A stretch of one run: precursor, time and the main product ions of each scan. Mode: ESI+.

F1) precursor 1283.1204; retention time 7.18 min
1242.3107 285
879.8007 272
581.2305 484
572.2908 275
442.2223 353
428.1223 269
399.1745 403
357.1418 813
246.1068 442
244.0912 999
242.1459 343
228.1275 306
226.0818 377
217.1359 309
159.0935 272
129.1003 445
120.0801 675
87.0949 298

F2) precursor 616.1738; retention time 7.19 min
616.1751 999
614.1785 78
560.1790 10
559.1637 53
558.1631 173
557.2672 12
557.1629 400
556.1699 12
555.1693 23
543.1550 13
541.1368 12
525.5515 10
499.1439 9
498.1481 56
470.1116 13
413.9724 11
344.6844 10
305.9375 9

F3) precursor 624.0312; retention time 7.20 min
624.0320 36
622.0277 999
558.0146 39
541.0065 16
540.0046 119
477.9875 54
475.9936 36
455.9846 31
415.9718 32
413.9758 22
393.9689 25
353.9586 12
351.9615 14
331.9530 15
289.9423 12

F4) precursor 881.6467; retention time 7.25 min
772.9953 267
716.4362 255
698.3934 250
547.2634 220
312.1704 231
277.1270 240
243.1379 275
228.1292 248
216.1002 235
201.1210 277
197.1269 304
187.1424 307
187.0734 220
173.1295 242
136.0735 355
129.1013 999
120.0795 608
101.0679 261

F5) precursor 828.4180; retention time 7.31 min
717.4701 210
716.4226 212
242.1871 279
240.1335 230
226.1187 205
212.1017 203
197.1309 249
187.1420 219
185.1621 252
170.0589 230
169.0943 238
159.0907 568
136.0741 470
132.0822 209
129.1022 999
120.0800 815
110.0723 280
101.0692 224

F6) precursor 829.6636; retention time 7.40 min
716.4329 255
541.3144 231
286.1394 286
246.1308 245
243.1286 210
240.1333 220
231.1254 218
216.0963 234
215.1355 471
187.1414 243
187.1092 255
187.0753 208
167.0782 213
159.0914 366
136.0758 315
132.0792 207
129.1020 999
120.0792 757

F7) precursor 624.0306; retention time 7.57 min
624.0312 21
622.0292 999
558.0146 45
541.0089 22
540.0049 136
477.9890 54
475.9929 30
457.9841 10
455.9848 33
415.9726 18
413.9762 21
393.9702 40
351.9593 11
331.9561 16
289.9420 13

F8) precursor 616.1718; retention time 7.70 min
616.1738 999
614.1716 84
577.7503 44
569.9839 42
558.1601 208
557.1625 443
555.1655 69
514.8076 52
476.9315 42
458.0036 46
457.0160 45
421.8694 48
400.8968 50
360.1324 42
333.9942 42
324.0704 42
221.9187 46
124.0775 46

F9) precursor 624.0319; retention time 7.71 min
624.0338 23
622.0284 999
558.0140 38
541.0099 19
540.0046 108
477.9879 57
475.9914 26
455.9858 24
415.9720 18
413.9764 16
393.9678 28
331.9555 11

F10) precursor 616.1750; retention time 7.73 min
616.1758 999
614.1732 115
572.1587 60
559.1754 53
558.1641 401
557.2516 82
557.1619 442
555.1608 82
499.1444 55
498.1444 61
460.0846 62
457.3395 63
433.8944 59
265.1400 53
203.1425 52
197.0589 55
156.0769 53
112.1186 55

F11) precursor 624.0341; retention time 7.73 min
624.0323 24
622.0289 999
558.0151 52
541.0096 22
540.0055 151
478.9868 10
477.9892 67
475.9940 33
455.9872 30
415.9735 27
413.9758 23
395.9670 10
393.9694 27
373.9659 12
351.9590 13
333.9454 10
331.9525 16
289.9442 15

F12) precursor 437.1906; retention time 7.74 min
437.1924 999
387.0634 63
338.9446 63
326.1986 62
313.3727 65
303.1251 137
291.9881 66
268.9549 60
245.1167 65
242.0758 61
226.0650 59
188.9471 70
188.9224 98
186.0366 64
184.0738 69
178.0272 59
158.9966 58
140.9848 60

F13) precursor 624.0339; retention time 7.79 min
624.0316 23
622.0283 999
558.0149 39
541.0081 24
540.0048 121
477.9895 51
475.9934 34
455.9854 27
415.9724 17
413.9763 28
393.9698 26
353.9525 10
351.9593 11
331.9537 22
269.9348 12

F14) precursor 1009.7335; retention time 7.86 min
907.4965 595
794.3971 471
631.3358 492
525.2548 373
454.2278 391
326.1697 593
315.1270 541
314.1146 567
244.0916 652
243.1348 368
221.1263 437
201.0678 378
183.1551 662
173.1255 409
138.0532 368
136.0756 999
129.1024 981
120.0798 823

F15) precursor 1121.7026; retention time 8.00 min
1091.6119 370
1020.5899 360
908.4998 348
907.4946 450
794.4026 579
557.2344 318
388.2542 428
326.1698 999
317.2146 450
315.1276 574
314.1196 509
286.1216 338
284.1959 336
278.1104 316
205.1355 416
204.1351 594
183.1502 380
120.0789 819

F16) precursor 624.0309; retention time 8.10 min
624.0345 25
622.0287 999
558.0171 38
541.0069 20
540.0061 136
477.9877 50
475.9907 34
455.9885 30
415.9711 18
413.9774 29
393.9720 40
353.9526 14
351.9571 19
331.9543 14
290.9278 11
289.9433 15

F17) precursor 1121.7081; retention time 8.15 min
1091.6035 368
1022.5746 388
1020.5713 417
907.4921 842
795.4126 356
794.4008 464
631.3415 444
454.2225 999
326.1677 754
315.1245 633
314.1137 388
284.1953 439
211.1404 496
183.1509 542
136.0722 916
129.1003 425
120.0818 496
110.0709 398

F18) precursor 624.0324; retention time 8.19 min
624.0308 22
622.0293 999
558.0150 45
541.0085 18
540.0059 138
477.9897 63
475.9912 30
455.9872 25
415.9689 19
413.9767 21
393.9707 33
351.9609 14
331.9526 22
289.9426 11

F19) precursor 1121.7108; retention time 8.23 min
1021.5702 326
913.4716 275
907.4860 501
794.3980 528
454.2241 396
429.1721 343
326.1681 999
315.1263 513
314.1128 426
244.0887 398
242.1509 378
217.0617 368
204.1312 318
173.0782 373
136.0752 568
129.1020 513
120.0803 646
110.0749 288

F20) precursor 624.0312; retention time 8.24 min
624.0300 21
622.0289 999
558.0181 47
541.0078 15
540.0056 146
477.9883 60
475.9933 34
457.9802 15
455.9846 28
415.9711 29
413.9756 24
393.9703 34
353.9559 10
351.9605 13
331.9544 18
289.9427 15
269.9377 10

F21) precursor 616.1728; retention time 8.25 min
616.1793 999
599.6777 136
558.1855 143
557.1531 513
555.1739 202
528.8054 145
494.6747 134
493.2416 145
415.3992 161
359.8796 136
332.9296 134
267.9311 148
254.1442 168
219.9841 150
165.9702 139
152.0868 134
130.0650 154
125.9936 148

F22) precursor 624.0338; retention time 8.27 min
624.0307 23
622.0289 999
558.0157 45
541.0056 17
540.0053 121
477.9902 53
475.9950 26
455.9872 27
415.9700 28
413.9775 19
393.9713 30
351.9613 16
331.9534 19

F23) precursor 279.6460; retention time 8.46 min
240.0965 206
226.0210 187
200.9793 113
192.9571 254
184.0718 999
180.9585 345
172.9488 172
166.0634 217
163.0168 121
162.9462 562
154.9411 125
136.9307 436
135.9192 158
131.0005 153
124.9983 357
118.9212 113
112.9903 566
104.1053 330

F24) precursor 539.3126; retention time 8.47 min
539.3112 103
503.3193 60
502.3251 74
484.2481 144
483.2460 999
359.2531 107
338.2122 70
337.2726 113
337.2114 75
319.1950 141
280.1367 57
272.8727 68
242.9839 66
241.1022 60
176.9919 61
162.9458 76
146.9813 262
104.1055 424

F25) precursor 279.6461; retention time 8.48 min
240.0967 179
210.9681 269
198.9690 224
186.0786 150
184.0735 999
181.0279 171
180.9562 303
174.8932 161
166.0665 245
162.9450 282
154.9404 247
136.9310 622
130.9989 169
124.9984 369
118.9176 177
112.9920 295
104.1072 843
98.9864 179

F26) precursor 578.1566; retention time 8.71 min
534.2910 409
478.2629 400
437.1926 367
431.1762 421
331.2172 350
314.2101 573
313.2780 337
313.2024 472
295.1922 696
277.1495 413
268.1461 464
255.0019 329
240.0975 809
234.8050 341
192.9605 375
184.0738 999
155.0084 413
104.1071 953

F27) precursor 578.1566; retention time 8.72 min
495.2020 403
490.0338 330
479.2552 416
478.3174 403
478.2600 377
475.2260 420
449.7363 326
449.1961 334
431.1900 416
313.2083 364
286.1472 321
240.9796 352
240.0938 746
198.9648 433
184.0737 999
162.9462 369
112.9886 373
104.1042 493

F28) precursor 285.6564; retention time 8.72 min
254.9932 153
210.9677 181
203.9264 73
196.9529 65
192.9594 127
184.0716 999
180.9543 140
172.9516 136
163.0134 104
162.9473 274
157.9845 74
136.9311 219
135.9228 134
133.0372 68
131.0002 78
124.9980 65
112.9905 309
104.1065 203

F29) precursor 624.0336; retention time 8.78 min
624.0339 32
622.0288 999
558.0154 48
541.0079 19
540.0054 150
477.9883 62
475.9929 31
457.9816 15
455.9882 24
415.9742 23
413.9782 32
393.9691 36
353.9576 12
351.9596 14
331.9534 18
289.9408 11

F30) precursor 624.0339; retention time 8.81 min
624.0330 19
622.0285 999
558.0143 45
541.0089 12
540.0056 114
477.9903 46
475.9928 35
455.9857 28
415.9703 17
413.9757 17
393.9683 31
351.9570 15
331.9522 16

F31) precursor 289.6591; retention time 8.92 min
284.0043 142
282.0191 139
269.0067 159
256.9505 146
240.0977 131
237.9913 187
201.9280 195
198.9689 159
192.9589 250
184.0724 999
181.0228 128
166.0602 189
154.9407 181
152.9817 189
124.9969 112
124.9504 142
112.9865 251
104.1060 230

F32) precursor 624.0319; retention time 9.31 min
624.0276 31
622.0285 999
558.0144 49
541.0050 19
540.0042 135
477.9889 43
475.9927 25
455.9878 28
415.9713 19
413.9771 24
393.9710 23
373.9636 10
353.9561 11
331.9534 20
289.9410 12

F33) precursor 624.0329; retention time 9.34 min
624.0320 26
622.0287 999
558.0154 44
541.0087 17
540.0047 124
477.9879 56
475.9940 33
455.9895 25
415.9705 18
413.9761 22
393.9688 35
351.9626 18
331.9574 20
291.9370 11
269.9352 14

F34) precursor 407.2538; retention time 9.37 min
375.0364 110
360.1935 122
341.2352 145
319.1948 112
192.1810 118
184.0713 128
177.1655 120
171.0347 117
169.0258 999
161.1447 120
139.0116 100
127.8571 103
119.0876 110
112.9996 658
107.0830 158
105.0722 100
93.0748 107
68.9597 145

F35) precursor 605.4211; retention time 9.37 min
605.4216 999
562.3123 75
535.2374 66
531.5881 68
518.8081 64
511.5174 71
510.2488 75
487.2897 81
477.2282 169
459.2196 79
433.3563 64
301.1453 107
300.8837 65
249.0934 74
193.0815 74
192.9543 66
177.1231 79
104.1067 127

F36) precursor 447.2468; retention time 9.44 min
447.2462 999
429.2315 230
415.2139 170
354.2653 160
353.2713 220
337.2708 147
325.8398 125
321.0150 121
314.2773 379
313.2715 660
294.8932 137
209.0128 130
207.9507 126
187.0290 125
169.0223 251
134.9824 248
120.0822 169
113.0017 316

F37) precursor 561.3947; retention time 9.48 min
561.3928 999
523.0732 69
495.1755 79
493.1625 70
491.8331 76
381.0924 82
374.4273 62
370.0962 60
354.2576 63
300.9423 59
275.9754 61
264.9264 62
242.9500 77
213.0353 60
210.9229 95
204.8853 64
168.9554 68
140.0766 65

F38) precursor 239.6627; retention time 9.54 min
218.1336 956
210.1172 478
204.1161 649
196.1047 450
189.0990 478
186.9772 528
182.0929 913
181.0850 549
174.9006 649
158.0721 571
157.8820 478
156.8897 606
154.0667 457
151.0921 999
150.9447 549
135.0534 450
134.9377 492
114.9583 457

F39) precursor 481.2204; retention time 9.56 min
479.3224 783
478.3152 999
448.2752 112
434.2542 114
432.8052 107
421.8128 105
381.2516 146
377.1938 119
341.3083 149
285.2735 135
252.8484 111
238.8448 121
231.9198 111
199.9331 105
192.9542 112
186.9663 105
178.9822 116
150.9478 181

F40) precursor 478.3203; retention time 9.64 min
478.3214 999
475.8030 131
475.3369 143
452.2174 120
451.1968 119
449.1878 167
434.2466 122
377.7006 106
363.9577 105
286.0708 117
284.0279 119
270.8711 112
210.9641 150
196.9502 131
162.9867 127
150.9576 119
118.9182 117
51.9602 140

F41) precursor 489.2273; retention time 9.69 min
489.2221 272
475.2089 389
473.7343 160
457.2062 259
415.2000 194
415.1863 184
339.2159 250
321.2081 203
316.9556 160
242.9952 356
224.9821 270
206.9715 397
192.9567 189
186.9682 463
176.9910 172
168.9552 642
150.9453 999
136.9305 180

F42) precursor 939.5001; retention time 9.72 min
939.5001 999
907.4614 170
898.4174 163
793.2291 159
784.5870 149
735.0662 174
688.4227 145
676.0250 157
675.2613 206
583.1993 192
490.7867 145
489.2280 529
475.2076 204
429.2074 299
401.2202 143
339.2898 394
242.1534 145
155.1159 190

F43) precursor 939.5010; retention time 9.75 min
939.5029 999
921.4763 225
896.0388 159
759.4383 162
687.3683 164
675.2609 185
583.2076 193
490.2279 223
489.2286 366
475.2093 279
471.2403 247
465.8961 181
339.2885 257
339.2183 191
326.1737 153
224.9851 210
187.0643 162
129.1032 185

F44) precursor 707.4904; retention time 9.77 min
707.4904 999
631.8356 83
622.0161 86
602.0230 87
589.8546 95
567.1091 78
524.9503 78
475.5772 79
463.5155 84
446.1056 85
378.8307 78
355.1235 79
320.1668 86
320.1241 80
313.2145 80
292.1790 79
187.0698 95
120.0753 80

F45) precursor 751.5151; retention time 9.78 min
751.5133 999
686.3253 87
621.3192 112
601.3707 98
576.1307 123
573.6541 115
559.9374 102
540.2076 104
530.6749 89
471.1994 87
441.0756 83
409.7564 106
399.2255 96
343.9833 85
331.9647 91
298.1626 91
193.0510 90
177.1124 85

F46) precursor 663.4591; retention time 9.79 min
663.4611 999
645.1470 61
644.0353 47
622.0295 218
602.0096 50
555.2895 54
527.7676 46
507.0888 48
504.9533 50
489.7389 53
473.1715 47
455.9985 48
432.0687 50
426.0664 54
364.0030 52
344.4080 50
231.1356 47
144.0786 50

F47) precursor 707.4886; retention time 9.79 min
707.4888 999
668.7075 51
663.2787 50
582.1384 73
547.2197 98
530.1753 64
525.1693 50
471.1649 51
465.2178 51
458.9290 51
422.0296 55
383.1271 48
368.9291 49
349.0924 52
270.8648 50
265.1404 50
212.9889 56
124.0799 52

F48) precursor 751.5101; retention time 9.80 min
751.5183 999
735.8761 82
662.8533 87
599.5760 78
541.3786 87
533.1674 83
524.2530 89
495.2421 83
489.7213 80
487.4865 87
436.2529 121
406.9051 84
403.7957 87
263.0833 87
139.0327 102
129.1015 77
119.0876 78
110.8516 107

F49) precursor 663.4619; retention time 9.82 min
663.4628 999
622.0287 160
602.0248 38
591.2184 35
554.4924 33
520.5910 33
494.9630 35
434.9486 35
416.1991 31
414.0905 33
413.0867 32
393.9712 45
378.0835 37
364.6832 39
270.0661 31
186.0803 34
155.0044 35
133.0862 39

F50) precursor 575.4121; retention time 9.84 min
575.4094 999
573.8591 21
572.9346 17
518.1782 19
489.1930 17
470.2711 19
469.2444 21
466.1670 16
455.5586 18
402.8644 17
396.4667 17
365.0520 17
349.0850 20
304.9781 20
291.9545 20
233.0123 16
184.1010 18
134.9286 17

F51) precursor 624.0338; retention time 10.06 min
624.0328 29
622.0287 999
558.0167 46
541.0083 17
540.0053 163
477.9879 54
475.9948 33
457.9807 13
455.9854 28
415.9697 24
413.9767 18
393.9706 29
351.9581 19
331.9525 25
329.9587 10
289.9433 13

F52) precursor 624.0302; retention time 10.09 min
624.0314 25
622.0286 999
558.0160 44
541.0071 20
540.0064 132
477.9890 51
475.9905 32
455.9865 26
415.9725 18
413.9758 13
393.9712 20
331.9537 15

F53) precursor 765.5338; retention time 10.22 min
765.5304 999
732.4948 95
691.6485 118
690.1158 95
645.9357 87
583.3136 88
504.2647 94
443.8972 91
442.7407 94
420.8569 90
384.9445 87
372.0975 90
339.2308 94
319.1847 93
209.0915 106
197.1295 87
179.1579 106
177.1073 87

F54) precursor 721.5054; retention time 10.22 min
721.5019 999
702.3704 55
664.1194 65
640.3635 56
638.4512 64
638.0439 65
608.8218 62
560.1681 64
540.6286 55
527.8499 66
417.0766 61
402.2055 58
341.3068 63
213.0266 71
141.1102 65
115.9634 57
110.0735 75
104.1054 60

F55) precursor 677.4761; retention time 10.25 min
677.4744 999
635.2968 45
635.1112 45
593.1070 43
553.1854 62
551.4548 44
548.1509 53
547.3125 49
526.4925 45
494.9185 44
386.8170 43
384.1833 43
346.0163 44
293.8686 47
268.9714 48
184.0729 81
177.9689 56
164.9259 43

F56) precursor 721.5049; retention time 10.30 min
721.5027 999
660.7334 39
621.8399 39
619.2668 41
602.0295 38
595.3338 41
573.1630 38
531.2614 39
491.2392 45
483.7321 49
454.2552 42
437.8879 37
436.2195 50
435.2639 38
235.1101 36
184.0712 52
150.0639 37
120.0800 37

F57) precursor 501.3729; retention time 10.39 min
501.3753 999
499.7925 10
499.2865 15
498.7795 20
498.2828 22
449.1834 10
433.2130 12
425.1915 15
377.1898 9
337.2102 12
305.1549 9
255.9751 11
244.9206 10
242.9530 9
200.0991 10
174.0690 10
169.0251 12
121.0611 9

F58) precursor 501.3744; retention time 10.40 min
501.3745 999
499.2315 11
498.7887 10
495.1444 10
463.2464 9
445.2231 9
441.0838 10
391.3276 13
341.1785 16
331.1035 11
292.9822 10
250.9846 13
238.0795 10
235.0063 10
217.9581 13
183.1003 19
166.0883 11
150.9517 11

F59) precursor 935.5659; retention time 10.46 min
935.5691 999
892.4500 19
889.5629 16
874.3554 17
852.1357 16
814.1892 19
731.6923 16
710.9376 20
710.2108 18
603.1563 17
581.6899 16
564.8220 17
524.7450 18
473.3575 16
452.5093 16
223.1125 16
207.0160 15
123.0400 19

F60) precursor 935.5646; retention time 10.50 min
935.5690 999
931.6377 48
858.6495 50
817.1339 58
771.9452 58
701.3181 50
698.7117 49
689.0651 48
664.1196 45
638.1433 53
604.2635 55
484.2578 57
423.2161 44
404.0757 50
240.9657 82
201.1197 45
159.0973 50
133.9618 48

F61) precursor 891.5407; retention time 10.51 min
891.5416 999
889.7053 7
728.2136 7
726.3512 7
640.3536 9
622.0179 10
574.3026 7
506.3003 8
480.3067 8
456.1789 8
341.3048 7
232.7420 8
216.1022 8
215.1495 9
204.0885 7
177.1192 9
169.0278 12
113.0035 8

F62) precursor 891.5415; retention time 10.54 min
891.5416 999
819.8556 12
763.3759 11
747.8773 13
717.2185 11
709.3678 12
687.2900 11
675.3214 12
669.1088 11
650.0898 12
466.2227 11
349.1703 11
341.3092 14
338.2015 12
278.1120 11
259.1116 14
250.0806 12
169.0263 12

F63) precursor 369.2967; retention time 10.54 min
369.2974 999
355.9490 93
334.9351 61
331.9500 61
313.9374 79
304.1548 53
292.1142 52
275.0537 68
271.9326 52
264.0977 53
258.9771 52
249.9295 58
244.8366 58
216.1490 72
215.9237 54
196.0796 51
175.9895 59
156.9681 63

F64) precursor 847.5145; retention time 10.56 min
847.5144 999
843.5748 18
832.4855 6
770.1541 7
764.8445 7
724.2966 7
634.9055 7
601.1507 6
535.0988 7
465.2776 7
455.0231 7
369.2641 7
367.2033 6
339.1024 6
312.2112 6
172.1470 6
169.0203 6
103.0541 6

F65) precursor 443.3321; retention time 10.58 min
443.3333 999
441.2383 81
441.1464 117
409.2889 70
372.0896 69
351.3491 65
323.2293 110
309.1375 77
295.0775 70
293.7969 65
261.1322 65
254.8968 66
252.9052 66
232.9088 69
175.1130 65
162.9891 70
161.0952 118
107.0500 66

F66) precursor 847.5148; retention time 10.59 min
847.5157 999
845.9402 7
844.5410 8
844.1832 6
752.9855 9
750.4046 6
718.6260 7
711.5478 6
563.1912 7
475.8850 6
456.3656 6
426.9539 6
301.1390 9
219.1745 7
192.0125 7
175.0919 8
159.0821 6
127.0570 7

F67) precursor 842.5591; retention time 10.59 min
842.5596 999
608.9982 176
542.2630 151
504.7427 147
367.2629 239
323.2395 218
277.2177 233
261.0935 139
255.1375 220
237.1232 139
219.1754 382
211.1095 193
177.1087 248
175.0937 149
166.0944 138
135.0831 160
133.0848 416
131.0696 181

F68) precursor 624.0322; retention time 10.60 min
624.0311 28
622.0291 999
559.0112 11
558.0134 49
541.0110 15
540.0046 117
477.9895 54
475.9925 32
457.9811 12
455.9868 34
415.9710 30
413.9751 27
393.9705 29
351.9560 14
331.9531 19

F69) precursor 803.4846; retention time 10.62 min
803.4893 999
800.5579 10
799.5430 9
760.3655 8
751.8066 7
644.6262 7
644.1260 8
576.9573 8
489.2324 8
474.2561 8
368.2741 8
367.2554 8
360.2008 8
327.0081 8
306.8995 7
178.0619 8
121.0503 8
102.0504 7

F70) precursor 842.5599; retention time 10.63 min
842.5510 999
726.3939 536
691.8839 450
592.0364 438
525.2695 444
512.2376 477
412.2821 581
277.2105 418
260.2180 418
242.0172 418
237.1530 464
235.1071 718
233.1976 411
177.1096 673
120.0804 418
117.0741 424
107.0501 685
105.0694 744

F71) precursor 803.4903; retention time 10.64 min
803.4893 999
801.5214 6
800.5372 8
120.0866 6

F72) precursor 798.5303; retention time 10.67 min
798.5348 999
717.3840 125
669.3849 184
556.2325 117
367.2641 182
278.2117 189
277.2148 175
255.1351 187
237.1298 135
233.1901 137
223.1304 125
219.1743 170
211.1101 242
177.1140 309
147.0792 145
134.0943 139
133.0851 184
133.0616 204

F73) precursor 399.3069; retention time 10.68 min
399.3079 999
393.9676 93
353.9707 90
341.0331 79
340.0782 82
327.9824 84
317.9663 94
313.2166 88
281.1785 122
247.9326 99
246.9223 93
229.9168 104
172.9889 81
125.9580 111
117.9584 420
116.9656 111
115.9614 406
98.9624 87

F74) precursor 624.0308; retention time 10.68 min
624.0357 24
622.0292 999
558.0166 49
541.0108 16
540.0049 114
477.9880 49
475.9947 30
457.9821 10
455.9870 26
415.9729 20
413.9775 16
393.9708 33
353.9545 12
351.9632 13
331.9526 11
289.9412 12

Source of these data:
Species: Homo sapiens
Instrument: maXis
Preparation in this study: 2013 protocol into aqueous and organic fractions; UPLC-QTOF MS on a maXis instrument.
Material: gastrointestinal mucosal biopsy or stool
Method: aqueous extract, maXis
Project: Human dataset
